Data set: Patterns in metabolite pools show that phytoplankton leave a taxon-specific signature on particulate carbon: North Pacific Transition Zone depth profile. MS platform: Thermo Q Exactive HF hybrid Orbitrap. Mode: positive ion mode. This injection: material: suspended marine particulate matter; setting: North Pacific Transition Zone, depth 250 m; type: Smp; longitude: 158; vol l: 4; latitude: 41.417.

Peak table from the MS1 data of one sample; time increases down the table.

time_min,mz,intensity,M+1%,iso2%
6.03,283.165,3.6e4,-,-
6.03,188.118,2.9e4,-,-
6.03,97.992,2.8e4,-,-
6.05,128.131,1.1e5,-,-
6.05,244.264,4.4e4,-,-
6.05,177.071,3.8e4,-,-
6.05,169.109,3.4e4,-,-
6.05,203.129,3.3e4,-,-
6.05,435.167,2.9e4,-,-
6.05,400.973,2.9e4,-,-
6.06,177.102,3.6e4,-,-
6.06,176.093,3.5e4,-,-
6.06,100.051,3.5e4,-,-
6.06,164.107,3.3e4,-,-
6.06,64.065,3.1e4,-,-
6.06,168.088,2.7e4,-,-
6.08,259.255,5.3e4,-,-
6.08,89.080,3.0e4,-,-
6.08,506.040,2.9e4,-,-
6.09,193.144,4.5e4,-,-
6.09,127.125,2.6e4,-,-
6.14,186.113,3.7e4,-,-
6.14,147.055,3.6e4,-,-
6.14,165.139,3.6e4,-,-
6.14,196.085,3.5e4,-,-
6.14,92.071,2.9e4,-,-
6.15,219.124,5.2e4,-,-
6.15,105.045,4.2e4,-,-
6.15,211.300,3.9e4,-,-
6.15,240.171,3.5e4,-,-
6.15,212.895,3.4e4,-,-
6.15,95.044,3.2e4,-,-
6.15,112.059,3.0e4,-,-
6.15,161.071,2.5e4,-,-
6.17,125.091,1.3e5,-,-
6.17,166.109,4.0e4,-,-
6.17,173.130,3.0e4,-,-
6.17,194.104,2.8e4,-,-
6.17,484.058,2.7e4,-,-
6.17,149.931,2.7e4,-,-
6.18,192.123,7.9e4,-,-
6.18,195.124,5.9e4,-,-
6.18,288.144,4.5e4,-,-
6.18,166.117,4.1e4,-,-
6.18,154.086,3.8e4,-,-
6.18,167.101,3.4e4,-,-
6.18,242.158,3.1e4,-,-
6.18,140.071,3.0e4,-,-
6.18,420.332,2.6e4,-,-
6.20,97.065,3.7e4,-,-
6.20,226.180,3.5e4,-,-
6.20,221.129,2.8e4,-,-
6.21,225.123,3.8e4,-,-
6.21,95.086,3.2e4,-,-
6.23,161.096,3.6e4,-,-
6.23,284.295,3.5e4,-,-
6.23,241.004,2.6e4,-,-
6.24,209.129,3.9e4,-,-
6.26,342.218,3.6e4,-,-
6.26,242.284,3.5e4,-,-
6.26,238.119,3.3e4,-,-
6.26,115.095,3.2e4,-,-
6.26,169.134,3.1e4,-,-
6.27,154.061,3.4e4,-,-
6.27,133.076,3.2e4,-,-
6.27,92.071,2.6e4,-,-
6.27,413.779,2.6e4,-,-
6.29,234.134,2.9e4,-,-
6.29,220.133,2.9e4,-,-
6.29,89.035,2.8e4,-,-
6.31,336.148,3.9e4,-,-
6.31,93.045,3.4e4,-,-
6.32,136.022,3.8e4,-,-
6.32,189.002,3.3e4,-,-
6.32,113.035,2.7e4,-,-
6.34,227.527,3.0e4,-,-
6.35,194.129,6.0e4,-,-
6.35,111.075,3.9e4,-,-
6.35,160.087,3.3e4,-,-
6.35,353.353,3.3e4,-,-
6.35,98.097,2.8e4,-,-
6.37,200.103,3.7e4,-,-
6.37,148.039,3.6e4,-,-
6.37,318.170,3.5e4,-,-
6.37,488.844,2.9e4,-,-
6.37,208.119,2.7e4,-,-
6.38,215.103,3.8e4,-,-
6.38,421.233,3.3e4,-,-
6.38,112.062,3.1e4,-,-
6.38,147.931,3.0e4,-,-
6.40,201.113,3.1e4,-,-
6.41,210.124,3.5e4,-,-
6.41,161.082,3.0e4,-,-
6.41,183.102,2.8e4,-,-
6.41,215.129,2.8e4,-,-
6.43,240.142,7.6e4,-,-
6.44,247.167,1.5e5,-,-
6.44,256.166,6.1e4,-,-
6.44,302.139,5.0e4,-,-
6.44,208.108,4.4e4,-,-
